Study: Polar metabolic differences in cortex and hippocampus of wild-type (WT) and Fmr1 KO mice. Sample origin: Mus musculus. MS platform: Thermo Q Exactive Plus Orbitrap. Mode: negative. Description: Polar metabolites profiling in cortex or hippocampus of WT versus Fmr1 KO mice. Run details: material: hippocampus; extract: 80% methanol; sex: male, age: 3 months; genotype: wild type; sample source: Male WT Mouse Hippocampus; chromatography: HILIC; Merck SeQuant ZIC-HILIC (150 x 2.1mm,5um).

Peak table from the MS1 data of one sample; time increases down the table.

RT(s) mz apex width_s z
574 138.979 1.0e5 17 -
574 307.007 9.7e4 14 -
574 314.880 7.1e4 13 -
574 213.078 6.3e4 23 -
574 377.922 6.0e4 17 -
574 813.959 4.5e4 9 -
576 176.927 2.1e5 4 -
576 96.975 2.0e5 23 -
576 109.039 1.8e5 10 -
576 276.084 4.8e4 9 -
576 542.994 4.7e4 11 -
576 110.035 4.6e4 6 -
576 476.985 4.5e4 11 -
577 143.107 4.2e5 185 -
577 129.091 3.7e5 229 -
577 555.865 7.8e4 16 -
577 159.102 7.1e4 36 -
577 155.107 5.5e4 6 -
577 770.916 5.2e4 7 -
579 457.888 3.2e5 14 1
579 198.917 2.9e5 23 -
579 433.942 1.8e5 11 -
579 335.966 1.2e5 13 -
579 672.939 1.2e5 9 -
579 294.928 8.2e4 10 -
579 175.946 7.8e4 10 -
579 350.934 7.6e4 13 -
579 119.034 7.3e4 7 -
579 135.944 6.0e4 6 -
579 359.911 5.9e4 15 -
579 367.065 5.6e4 14 -
579 233.191 4.3e4 14 -
579 479.870 4.2e4 19 -
579 531.920 1.6e5 12 -
579 421.025 6.8e4 15 -
580 176.943 3.1e5 9 -
580 194.953 2.9e5 16 -
580 78.980 1.6e5 19 -
580 118.950 1.2e5 29 -
580 308.058 9.3e4 20 -
580 195.033 7.2e4 17 -
580 177.011 7.1e4 14 -
580 194.927 5.4e4 7 -
580 308.978 5.0e4 10 -
580 240.037 4.2e4 14 -
580 237.902 4.1e4 14 -
580 629.897 5.1e4 13 -
581 390.900 2.8e5 18 -
581 488.877 1.1e5 16 -
581 154.086 7.8e4 17 -
581 312.464 6.5e4 5 -
581 241.030 4.1e4 7 -
583 356.999 3.8e5 63 -
583 96.937 2.6e5 16 -
583 253.050 2.2e5 30 -
583 412.882 1.6e5 19 -
583 103.002 1.6e5 17 -
583 364.065 1.5e5 13 -
583 288.997 1.3e5 6 -
583 179.988 1.3e5 61 -
583 232.902 1.0e5 10 -
583 241.012 1.0e5 23 -
583 330.879 9.3e4 15 -
583 404.053 7.7e4 22 -
583 163.024 7.3e4 6 -
583 235.170 6.7e4 4 -
583 246.073 6.5e4 20 -
583 586.855 6.1e4 13 -
583 381.083 5.9e4 19 -
583 394.846 5.6e4 16 -
583 220.178 5.3e4 9 -
583 223.001 5.3e4 4 -
583 83.012 5.0e4 10 -
583 416.842 1.2e5 13 1
583 444.033 7.2e4 20 -
584 96.959 2.1e5 13 -
584 96.963 1.9e5 20 -
584 96.979 1.9e5 6 -
584 266.088 1.6e5 21 1
584 97.972 1.5e5 21 -
584 231.135 1.5e5 17 -
584 448.911 9.0e4 15 -
584 303.095 5.0e4 10 -
584 241.181 4.0e4 6 -
585 514.825 9.2e4 14 -
585 474.813 5.1e4 29 -
585 296.895 4.1e4 17 -
586 314.905 4.6e5 20 -
586 145.061 1.9e5 13 -
586 610.800 1.6e5 14 1
586 298.858 1.4e5 13 -
586 412.870 1.4e5 14 1
586 398.886 1.4e5 12 -
586 78.950 9.9e4 19 -
586 167.001 9.9e4 21 -
586 140.976 8.0e4 9 -
586 634.746 8.0e4 9 -
586 162.957 6.5e4 13 -
586 652.756 6.0e4 17 -
586 428.857 4.6e4 7 -
586 397.890 4.1e4 17 -
586 316.869 4.1e5 16 -
586 554.779 5.1e4 17 -
587 78.960 4.2e5 14 -
587 388.890 2.1e5 13 -
587 513.823 1.1e5 14 -
587 136.948 1.0e5 26 -
587 478.922 8.5e4 16 -
587 224.033 6.7e4 14 -
587 132.963 6.7e4 6 -
587 526.824 4.1e4 14 -
587 231.098 1.7e5 17 -
589 185.117 7.8e4 11 -
589 160.929 6.3e4 6 -
589 319.036 6.0e4 11 -
589 374.957 5.3e4 14 -
589 601.139 4.9e4 20 -
589 543.030 4.7e4 19 1
589 322.984 4.3e4 7 -
589 261.038 9.1e4 18 -
589 380.945 6.4e4 16 -
590 133.008 3.8e5 9 -
590 436.828 1.2e5 17 -
590 387.117 7.7e4 19 -
590 225.007 7.6e4 6 -
590 78.965 7.1e4 9 -
590 723.913 7.0e4 17 -
590 132.997 6.8e4 11 -
590 230.991 5.9e4 11 -
590 189.131 4.9e4 6 -
590 152.995 4.7e4 10 -
590 194.996 4.1e4 7 -
590 641.007 4.6e4 16 -
591 115.075 4.4e5 313 -
591 133.018 4.3e5 17 -
591 133.062 1.3e5 13 -
591 409.146 6.9e4 15 -
591 133.027 6.1e4 9 -
592 435.119 6.9e4 25 -
593 625.934 1.4e5 20 1
593 447.058 1.3e5 17 1
593 152.926 6.3e4 7 -
593 534.805 5.8e4 16 -
593 261.038 5.6e4 4 -
593 89.020 5.1e4 7 -
593 91.039 5.0e4 10 -
593 163.024 5.0e4 9 -
593 307.007 4.9e4 9 -
593 260.125 4.4e4 16 -
594 274.025 4.0e5 11 1
594 72.992 2.6e5 20 -
594 351.038 1.1e5 14 -
594 333.027 7.5e4 13 -
594 210.007 7.3e4 16 -
594 201.113 5.4e4 6 -
594 462.102 5.0e4 13 -
594 164.985 4.3e4 7 -
595 527.957 4.4e5 21 -
595 261.028 4.1e5 14 1
596 147.029 3.1e5 16 -
596 259.013 1.7e5 13 -
596 179.046 1.3e5 11 -
596 312.978 1.2e5 11 -
596 96.976 8.5e4 10 -
596 364.944 8.2e4 7 -
596 334.063 7.4e4 20 1
596 159.102 6.4e4 11 -
596 263.976 5.4e4 13 -
596 238.977 3.5e5 10 -
596 310.998 9.6e4 11 -
596 290.036 8.4e4 14 -
597 199.001 4.1e5 17 -
597 121.040 3.7e5 115 -
597 290.982 1.4e5 7 -
597 296.978 1.1e5 10 -
597 368.999 1.0e5 12 -
597 154.061 9.6e4 23 -
597 133.023 8.9e4 11 -
597 237.980 8.5e4 11 -
597 529.956 8.4e4 14 -
597 423.161 7.8e4 32 -
597 112.039 5.9e4 11 -
597 429.020 1.1e5 19 -
597 386.969 9.9e4 6 -
597 308.992 9.5e4 9 -
597 326.188 6.0e4 19 -
599 145.051 4.0e5 6 -
599 83.024 3.6e5 6 -
599 91.029 2.6e5 6 -
599 349.022 2.2e5 14 -
599 130.040 2.1e5 4 -
599 90.008 2.0e5 13 -
599 121.051 1.9e5 6 -
599 163.062 1.9e5 4 -
599 171.067 1.8e5 7 -
599 120.056 1.8e5 6 -
599 118.040 1.8e5 4 -
599 134.035 1.7e5 4 -
599 105.045 1.7e5 4 -
599 82.028 1.6e5 6 -
